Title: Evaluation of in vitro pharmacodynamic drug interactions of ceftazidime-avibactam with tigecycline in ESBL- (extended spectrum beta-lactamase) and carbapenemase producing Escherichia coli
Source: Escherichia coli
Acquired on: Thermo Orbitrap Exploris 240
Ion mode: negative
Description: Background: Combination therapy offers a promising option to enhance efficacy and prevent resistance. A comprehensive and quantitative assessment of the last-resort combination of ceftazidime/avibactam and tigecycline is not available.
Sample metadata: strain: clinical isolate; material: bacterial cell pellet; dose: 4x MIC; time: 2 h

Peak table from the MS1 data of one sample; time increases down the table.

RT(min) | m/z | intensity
5.49 | 199.8492 | 3.5e5
5.49 | 222.8743 | 1.2e5
5.50 | 274.0933 | 2.0e6
5.50 | 337.0891 | 1.4e6
5.50 | 170.8333 | 1.2e6
5.51 | 61.0181 | 2.1e6
5.52 | 179.0382 | 1.1e5
5.53 | 227.1402 | 4.5e5
5.57 | 73.0295 | 5.6e5
5.61 | 106.0411 | 2.5e5
5.66 | 132.8680 | 6.9e5
5.66 | 155.0100 | 3.0e5
5.66 | 235.0816 | 3.0e5
5.66 | 179.0383 | 1.2e5
5.66 | 212.0905 | 8.2e4
5.67 | 111.0201 | 2.8e5
5.67 | 137.1078 | 1.3e5
5.67 | 274.9660 | 9.3e4
5.67 | 319.0603 | 9.1e4
5.67 | 295.0938 | 9.0e4
5.67 | 176.8262 | 8.6e4
5.68 | 279.1162 | 3.3e5
5.68 | 222.0822 | 2.3e5
5.68 | 272.9684 | 1.9e5
5.68 | 239.9875 | 1.1e5
5.69 | 130.0875 | 2.1e6
5.69 | 343.1660 | 1.3e5
5.69 | 357.2072 | 1.3e5
5.70 | 61.0181 | 2.1e6
5.70 | 170.8334 | 1.4e6
5.70 | 136.1013 | 7.4e5
5.70 | 270.9714 | 1.8e5
5.70 | 297.1983 | 1.8e5
5.70 | 313.1724 | 1.3e5
5.71 | 219.1077 | 7.3e5
5.71 | 136.1076 | 1.3e5
5.73 | 170.0920 | 8.3e5
5.74 | 170.8334 | 1.5e6
5.74 | 197.8523 | 1.4e6
5.74 | 195.8553 | 1.2e6
5.74 | 174.8291 | 3.0e5
5.74 | 201.8483 | 2.4e5
5.74 | 176.8263 | 9.8e4
5.75 | 89.0244 | 3.6e5
5.77 | 170.8334 | 1.6e6
5.77 | 168.8364 | 9.6e5
5.77 | 172.8303 | 7.2e5
5.77 | 73.0295 | 5.2e5
5.77 | 198.8533 | 1.0e5
5.78 | 174.8273 | 1.3e5
5.78 | 176.8263 | 9.3e4
5.79 | 61.0182 | 2.0e6
5.79 | 132.8680 | 8.4e5
5.82 | 60.0182 | 9.0e4
5.83 | 130.0876 | 5.3e5
5.85 | 132.8680 | 9.1e5
5.86 | 136.8633 | 2.3e5
5.86 | 61.9875 | 1.0e5
5.88 | 61.0181 | 2.1e6
5.88 | 179.0383 | 9.5e4
5.88 | 297.0708 | 8.6e4
5.89 | 156.9910 | 5.9e5
5.90 | 233.0780 | 1.6e6
5.90 | 182.9217 | 1.3e5
5.91 | 143.0463 | 4.8e5
5.91 | 187.0100 | 1.4e5
5.91 | 203.9396 | 9.7e4
5.92 | 217.0031 | 6.7e5
5.92 | 240.9697 | 5.5e5
5.92 | 235.9737 | 3.3e5
5.92 | 242.9665 | 3.3e5
5.92 | 136.8633 | 2.3e5
5.92 | 388.1434 | 1.5e5
5.92 | 231.9786 | 8.9e4
5.93 | 61.0181 | 2.1e6
5.93 | 132.8680 | 9.5e5
5.93 | 134.8651 | 4.7e5
5.93 | 180.9237 | 3.6e5
5.93 | 203.0232 | 3.1e5
5.93 | 134.8662 | 2.5e5
5.96 | 89.0245 | 4.6e5
5.97 | 61.0182 | 2.0e6
5.97 | 223.7985 | 2.4e5
5.97 | 102.0561 | 9.9e4
5.98 | 176.0930 | 9.1e5
5.98 | 227.1039 | 9.1e4
5.98 | 147.0664 | 8.9e4
5.99 | 61.0181 | 2.0e6
5.99 | 89.0245 | 4.5e5
5.99 | 234.9759 | 2.9e5
6.00 | 202.0291 | 1.4e5
6.00 | 213.1246 | 9.2e4
6.01 | 221.8006 | 2.3e5
6.01 | 244.9653 | 2.0e5
6.01 | 217.1195 | 1.3e5
6.01 | 283.0286 | 1.0e5
6.02 | 136.8633 | 2.5e5
6.02 | 236.9713 | 1.2e5
6.02 | 155.8743 | 1.0e5
6.03 | 156.9910 | 5.9e5
